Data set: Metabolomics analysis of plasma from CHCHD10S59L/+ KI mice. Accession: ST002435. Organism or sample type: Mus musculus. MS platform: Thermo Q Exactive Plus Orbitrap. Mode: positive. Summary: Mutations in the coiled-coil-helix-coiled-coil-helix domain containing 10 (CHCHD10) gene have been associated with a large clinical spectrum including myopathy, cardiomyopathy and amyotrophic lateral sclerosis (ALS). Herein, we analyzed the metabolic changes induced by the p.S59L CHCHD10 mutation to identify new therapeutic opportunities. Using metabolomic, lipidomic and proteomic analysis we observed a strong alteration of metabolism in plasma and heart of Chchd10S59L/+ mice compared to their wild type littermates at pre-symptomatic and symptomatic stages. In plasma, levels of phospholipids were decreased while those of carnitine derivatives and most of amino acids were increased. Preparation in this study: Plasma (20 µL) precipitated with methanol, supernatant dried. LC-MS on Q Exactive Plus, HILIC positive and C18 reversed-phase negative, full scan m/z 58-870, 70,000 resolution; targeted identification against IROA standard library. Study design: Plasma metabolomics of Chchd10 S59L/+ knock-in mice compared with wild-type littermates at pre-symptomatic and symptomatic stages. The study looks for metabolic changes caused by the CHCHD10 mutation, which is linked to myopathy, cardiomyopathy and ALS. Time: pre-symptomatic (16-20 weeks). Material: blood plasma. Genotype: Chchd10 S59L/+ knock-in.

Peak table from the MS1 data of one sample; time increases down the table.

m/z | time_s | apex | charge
230.139 | 143 | 2.5e6 | 1
315.192 | 143 | 1.5e6 | 1
170.045 | 143 | 1.1e6 | -
418.109 | 143 | 1.1e6 | -
188.056 | 143 | 8.3e5 | -
197.118 | 143 | 7.5e5 | -
271.050 | 143 | 7.1e5 | -
347.125 | 143 | 5.9e5 | -
215.128 | 143 | 5.3e5 | -
224.128 | 143 | 5.1e5 | -
305.078 | 143 | 4.8e5 | -
204.057 | 143 | 6.9e5 | 1
235.072 | 143 | 6.8e5 | -
162.055 | 144 | 5.3e5 | -
217.061 | 145 | 9.7e5 | -
229.119 | 145 | 8.9e5 | -
226.039 | 145 | 6.0e5 | -
405.205 | 145 | 5.1e5 | 1
223.145 | 146 | 5.6e5 | -
221.111 | 146 | 2.9e6 | -
258.182 | 147 | 1.8e6 | 1
366.338 | 148 | 5.8e5 | 1
97.029 | 149 | 2.1e6 | -
163.060 | 149 | 1.6e6 | 1
127.039 | 149 | 1.5e6 | 1
109.029 | 149 | 7.7e5 | -
294.004 | 149 | 7.1e5 | -
69.034 | 149 | 5.5e5 | -
271.166 | 151 | 7.5e5 | 1
383.146 | 152 | 6.0e5 | -
427.118 | 154 | 3.0e6 | 1
168.033 | 154 | 9.8e5 | -
126.022 | 154 | 1.7e6 | -
303.156 | 154 | 5.7e5 | -
130.050 | 155 | 7.9e5 | -
271.093 | 155 | 1.1e6 | -
238.094 | 155 | 3.1e6 | 1
103.051 | 155 | 8.1e5 | -
217.082 | 155 | 1.8e6 | 1
187.145 | 155 | 5.8e5 | -
200.056 | 156 | 7.2e5 | -
181.053 | 157 | 1.0e6 | -
230.150 | 157 | 9.2e5 | -
254.095 | 157 | 1.8e6 | -
136.062 | 157 | 1.2e6 | -
228.135 | 158 | 6.7e5 | -
220.082 | 158 | 9.0e5 | -
185.093 | 158 | 6.0e5 | -
186.149 | 158 | 2.6e6 | 1
228.124 | 158 | 2.1e6 | 1
300.145 | 158 | 1.4e6 | -
375.211 | 158 | 8.6e5 | -
312.131 | 158 | 6.9e5 | -
224.078 | 158 | 5.8e5 | -
256.092 | 158 | 5.8e5 | -
235.093 | 158 | 5.2e5 | -
237.106 | 158 | 5.2e5 | -
327.202 | 158 | 1.1e6 | 1
395.255 | 158 | 8.7e5 | -
344.229 | 159 | 2.1e6 | -
137.096 | 160 | 7.0e5 | -
208.072 | 160 | 8.0e5 | -
134.045 | 160 | 7.9e5 | -
278.106 | 161 | 1.2e6 | -
168.066 | 161 | 1.0e6 | -
182.118 | 161 | 5.0e5 | -
216.124 | 161 | 2.8e6 | -
152.057 | 162 | 8.2e5 | -
206.045 | 162 | 2.3e6 | -
156.102 | 162 | 7.5e5 | -
202.071 | 162 | 4.8e5 | -
538.282 | 162 | 9.8e5 | -
451.166 | 162 | 5.7e5 | -
435.396 | 163 | 7.5e5 | -
144.983 | 163 | 5.3e5 | -
186.077 | 163 | 2.9e6 | 1
96.045 | 163 | 6.4e5 | -
205.090 | 163 | 6.3e5 | -
481.283 | 164 | 1.2e6 | -
234.098 | 164 | 5.6e5 | -
296.137 | 164 | 1.2e6 | -
237.186 | 164 | 7.0e5 | 1
228.269 | 165 | 1.2e6 | 1
231.135 | 165 | 7.4e5 | -
212.067 | 165 | 2.4e6 | 1
258.134 | 165 | 6.1e5 | -
301.177 | 166 | 8.7e5 | 1
209.103 | 166 | 1.2e6 | -
223.052 | 167 | 1.3e6 | -
222.080 | 167 | 6.7e5 | -
184.097 | 167 | 4.9e5 | -
126.055 | 167 | 1.2e6 | -
412.145 | 167 | 5.4e5 | -
222.098 | 168 | 1.9e6 | -
226.155 | 168 | 1.3e6 | -
335.143 | 168 | 1.0e6 | -
627.537 | 168 | 8.7e5 | 1
226.144 | 168 | 1.7e6 | -
261.145 | 168 | 6.4e5 | -
209.073 | 169 | 7.2e5 | -
205.083 | 170 | 6.8e5 | -
695.381 | 171 | 6.4e5 | 1
244.166 | 173 | 6.5e5 | -
256.074 | 173 | 7.3e5 | -
358.198 | 173 | 6.9e5 | -
74.097 | 174 | 1.2e6 | -
294.119 | 174 | 8.8e5 | -
340.104 | 174 | 5.4e5 | -
415.170 | 174 | 1.2e6 | -
258.116 | 174 | 5.0e5 | -
274.184 | 175 | 6.8e5 | -
390.194 | 175 | 6.3e5 | -
194.118 | 175 | 9.2e5 | -
74.061 | 175 | 8.5e5 | -
238.005 | 175 | 8.5e5 | -
217.119 | 176 | 1.4e6 | -
165.103 | 176 | 6.0e5 | -
275.161 | 176 | 1.9e6 | -
171.077 | 176 | 9.1e5 | -
402.173 | 176 | 8.2e5 | -
153.066 | 176 | 5.7e5 | -
118.066 | 176 | 5.6e5 | -
151.116 | 176 | 8.0e5 | -
189.087 | 176 | 6.4e5 | -
225.050 | 176 | 5.5e5 | -
181.090 | 176 | 5.0e5 | -
389.190 | 176 | 2.4e6 | -
205.069 | 176 | 2.4e6 | -
324.130 | 176 | 8.5e5 | -
279.117 | 176 | 6.2e5 | -
298.094 | 176 | 6.0e5 | -
258.109 | 177 | 1.7e6 | -
297.143 | 177 | 5.2e5 | -
116.062 | 177 | 6.7e5 | -
163.031 | 177 | 1.7e6 | -
244.079 | 177 | 3.2e6 | -
181.060 | 177 | 2.8e6 | -
151.031 | 177 | 2.0e6 | -
205.042 | 177 | 1.6e6 | -
152.026 | 177 | 1.5e6 | -
115.054 | 177 | 1.3e6 | -
153.028 | 177 | 6.8e5 | -
263.075 | 177 | 4.9e5 | -
222.069 | 178 | 1.6e6 | 1
144.982 | 178 | 1.1e6 | -
210.058 | 178 | 1.0e6 | -
167.076 | 178 | 8.1e5 | -
173.092 | 178 | 6.3e5 | -
323.145 | 178 | 6.0e5 | -
391.206 | 178 | 5.5e5 | -
124.112 | 178 | 5.2e5 | -
165.010 | 178 | 1.3e6 | -
165.047 | 178 | 8.0e5 | -
208.061 | 178 | 3.1e6 | -
112.076 | 178 | 1.0e6 | -
347.125 | 178 | 5.7e5 | -
83.061 | 179 | 1.7e6 | -
166.042 | 179 | 1.2e6 | 1
180.066 | 179 | 1.1e6 | -
284.161 | 179 | 9.5e5 | -
261.049 | 179 | 7.3e5 | -
191.054 | 179 | 6.7e5 | -
142.078 | 179 | 5.0e5 | -
61.041 | 179 | 2.7e6 | -
116.062 | 179 | 6.6e5 | -
165.028 | 179 | 5.9e5 | -
238.024 | 179 | 5.7e5 | -
197.055 | 180 | 1.8e6 | 1
128.062 | 180 | 6.1e5 | -
188.056 | 180 | 3.4e6 | -
177.047 | 180 | 2.4e6 | -
189.047 | 180 | 1.2e6 | -
389.258 | 180 | 8.2e5 | -
128.016 | 180 | 7.7e5 | -
141.010 | 180 | 5.6e5 | -
246.078 | 180 | 5.0e5 | -
160.061 | 180 | 4.8e5 | -
238.003 | 180 | 1.7e6 | 1
74.097 | 180 | 1.3e6 | -
116.062 | 180 | 7.0e5 | -
260.054 | 180 | 5.6e5 | -
243.079 | 180 | 2.4e6 | -
341.100 | 180 | 1.3e6 | -
416.201 | 181 | 6.5e5 | -
154.023 | 181 | 5.4e5 | -
130.061 | 182 | 2.0e6 | -
374.179 | 182 | 1.2e6 | -
327.192 | 182 | 5.5e5 | -
361.159 | 182 | 5.5e5 | -
269.150 | 182 | 5.1e5 | -
129.070 | 182 | 4.9e5 | -
429.185 | 183 | 1.3e6 | 1
238.196 | 183 | 1.4e6 | -
240.195 | 183 | 5.3e5 | -
144.081 | 184 | 8.4e5 | -
331.187 | 184 | 9.4e5 | -
150.058 | 184 | 5.1e5 | -
137.096 | 184 | 7.7e5 | -
353.208 | 184 | 5.2e5 | -
170.118 | 185 | 2.7e6 | -
